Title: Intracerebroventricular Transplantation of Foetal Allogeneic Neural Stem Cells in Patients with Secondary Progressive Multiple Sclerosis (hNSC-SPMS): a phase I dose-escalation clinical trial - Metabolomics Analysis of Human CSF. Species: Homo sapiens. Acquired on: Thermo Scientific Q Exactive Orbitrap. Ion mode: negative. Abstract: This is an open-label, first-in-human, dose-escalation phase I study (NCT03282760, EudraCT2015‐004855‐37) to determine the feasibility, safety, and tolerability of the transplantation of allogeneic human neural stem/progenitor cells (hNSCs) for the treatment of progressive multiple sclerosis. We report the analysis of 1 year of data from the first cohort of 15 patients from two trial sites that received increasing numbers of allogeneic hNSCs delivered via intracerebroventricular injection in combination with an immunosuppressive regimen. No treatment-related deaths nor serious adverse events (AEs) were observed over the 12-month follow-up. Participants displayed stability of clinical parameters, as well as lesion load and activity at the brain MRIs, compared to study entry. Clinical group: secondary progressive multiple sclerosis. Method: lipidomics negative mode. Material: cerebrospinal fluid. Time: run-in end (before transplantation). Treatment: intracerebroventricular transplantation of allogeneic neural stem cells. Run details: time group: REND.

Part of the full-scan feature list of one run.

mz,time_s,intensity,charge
595.1011,134,8.9e4,1
317.0722,134,6.6e4,-
202.0288,134,6.1e4,-
507.0486,134,5.2e4,-
434.3201,134,4.5e4,-
347.0115,134,4.0e4,-
219.1134,134,3.6e4,-
126.9037,134,2.5e4,-
213.1492,135,5.4e4,-
242.2206,135,4.3e4,-
524.0804,135,3.9e4,-
135.0470,135,3.7e4,-
168.0189,135,3.3e4,-
455.0703,135,2.8e4,-
465.0927,135,2.5e4,-
154.0499,135,1.9e4,-
241.1809,135,4.0e4,-
186.1128,135,2.8e4,-
170.0813,136,3.7e4,-
208.1084,136,3.0e4,-
297.2436,136,8.7e4,-
527.0200,136,3.5e4,-
220.1091,136,3.0e4,-
167.0898,136,3.0e4,-
321.0629,136,3.1e4,-
203.0290,136,2.6e4,-
158.0811,136,2.3e4,-
391.0198,137,7.9e4,1
450.0618,137,5.8e4,-
451.0240,137,3.6e4,-
374.1002,137,3.6e4,-
227.1651,137,3.1e4,-
284.1620,137,2.4e4,-
173.1173,137,1.7e4,-
267.1711,137,1.7e4,-
170.1178,138,9.0e4,-
341.2697,138,2.0e4,-
137.0264,138,1.7e4,-
193.0350,138,9.6e4,-
493.0702,138,8.7e4,-
153.0021,138,6.9e4,-
433.1023,138,6.2e4,-
279.2331,138,3.9e4,-
214.1445,138,3.9e4,-
255.1964,138,3.4e4,-
213.0251,138,3.4e4,-
284.9918,138,3.3e4,-
139.1376,138,1.4e4,-
179.0193,138,6.4e4,-
164.8205,138,6.3e4,-
147.0292,138,6.0e4,-
133.9847,138,5.1e4,-
195.0144,138,4.9e4,-
152.9845,138,2.5e4,-
132.9759,138,2.3e4,-
247.0311,139,9.9e4,-
225.0615,139,9.2e4,-
470.0883,139,7.9e4,-
169.0336,139,6.6e4,-
299.2592,139,6.2e4,-
151.9873,139,4.5e4,-
169.0159,139,2.4e4,-
207.0873,139,6.8e4,-
211.0458,139,5.6e4,-
508.0306,139,5.4e4,-
580.0708,139,5.1e4,-
171.1130,139,3.7e4,-
266.9622,139,3.6e4,-
595.1222,139,3.4e4,-
136.9720,139,3.1e4,-
161.0710,139,3.0e4,-
179.0557,139,3.0e4,-
267.2329,139,2.7e4,-
174.1126,139,2.0e4,-
127.0500,139,1.6e4,-
208.9755,140,9.5e4,-
582.0494,140,6.8e4,-
493.1241,140,6.4e4,-
284.2676,140,5.6e4,-
565.0183,140,4.0e4,-
465.0927,140,3.5e4,-
228.1236,140,3.2e4,-
431.0875,140,3.1e4,-
241.1558,140,2.7e4,-
205.0976,140,2.0e4,-
359.0477,141,8.4e4,-
479.1084,141,8.0e4,-
579.0698,141,7.8e4,-
154.9462,141,7.6e4,-
388.2829,141,7.4e4,-
490.9989,141,7.2e4,-
305.9641,141,7.1e4,-
454.0693,141,7.0e4,-
345.0324,141,5.7e4,-
488.1087,141,5.0e4,-
421.0483,141,5.0e4,-
453.0915,141,4.4e4,-
141.0657,141,3.9e4,-
517.0303,141,3.7e4,-
477.0926,141,3.3e4,-
202.0292,141,2.5e4,-
437.0252,141,1.0e5,-
287.0445,141,9.0e4,-
140.0706,141,8.9e4,-
274.9718,141,8.7e4,-
228.1601,141,7.2e4,-
507.1392,141,7.1e4,-
157.0972,141,6.0e4,-
604.0871,141,5.5e4,-
306.9614,141,5.2e4,-
821.1167,141,5.0e4,-
527.0201,141,4.6e4,-
473.1092,141,4.5e4,-
224.1402,141,4.1e4,-
732.0668,141,3.8e4,-
180.1022,141,3.7e4,-
189.1025,141,3.0e4,-
313.0426,142,5.5e4,-
226.1443,142,4.2e4,-
204.1139,142,3.4e4,-
198.1130,142,3.2e4,-
397.2452,143,6.0e4,-
582.1051,143,5.5e4,-
323.2203,143,3.3e4,-
284.1620,143,2.3e4,-
453.0725,143,9.4e4,-
371.1200,143,4.9e4,-
239.1400,143,3.5e4,-
655.4211,144,6.1e4,-
598.0810,144,4.1e4,-
203.0291,144,3.6e4,-
188.1286,145,4.5e4,-
681.2965,145,4.4e4,-
674.1280,145,4.4e4,-
327.0939,145,3.5e4,-
261.0417,146,9.3e4,-
317.0723,146,8.2e4,-
313.6574,146,6.0e4,-
344.0524,146,5.5e4,-
212.1287,146,5.3e4,-
192.9806,146,4.8e4,-
143.0701,146,4.3e4,-
467.2868,146,4.2e4,-
172.0968,146,3.3e4,-
155.0814,146,3.2e4,-
397.0665,146,1.0e5,-
243.0355,146,7.4e4,-
224.6702,146,7.0e4,-
316.0579,146,5.3e4,-
285.0649,146,5.0e4,-
182.0816,146,5.0e4,-
297.5819,146,4.6e4,-
359.0128,147,9.2e4,-
638.0346,147,7.8e4,-
573.0899,147,5.2e4,-
390.3124,147,4.8e4,-
222.3323,147,4.5e4,-
126.9036,147,2.6e4,-
140.0705,147,8.7e4,-
600.1094,147,6.1e4,-
422.8519,148,3.1e4,-
663.0561,148,7.0e4,-
239.1630,148,6.0e4,-
464.0972,148,4.0e4,-
143.1067,148,2.7e4,-
211.0458,149,3.8e4,-
130.0397,149,2.4e4,-
223.1447,149,7.5e4,-
327.0939,149,4.4e4,-
434.0668,149,3.8e4,-
170.0815,149,2.7e4,-
221.1289,149,4.1e4,-
463.0954,150,7.6e4,-
525.0412,150,6.5e4,-
507.0490,150,4.1e4,-
177.1024,150,3.8e4,-
613.0761,151,8.7e4,1
439.0694,151,9.6e4,-
321.0623,152,8.9e4,-
226.9869,153,9.7e4,-
905.2283,153,8.7e4,-
321.0627,154,9.5e4,-
460.8441,154,8.9e4,-
303.0027,154,7.7e4,-
224.6705,154,7.0e4,-
365.2670,156,9.8e4,-
164.8174,156,6.6e4,-
302.0056,157,8.9e4,-
297.5820,157,7.1e4,-
305.1976,157,5.9e4,-
450.0615,158,9.8e4,-
148.0756,158,8.1e4,-
849.2202,158,7.7e4,-
193.0977,158,4.9e4,-
168.1019,158,4.4e4,-
909.1869,159,7.9e4,-
599.0802,159,7.5e4,-
436.2061,159,7.8e4,-
209.1287,159,6.2e4,-
197.1289,160,3.9e4,-
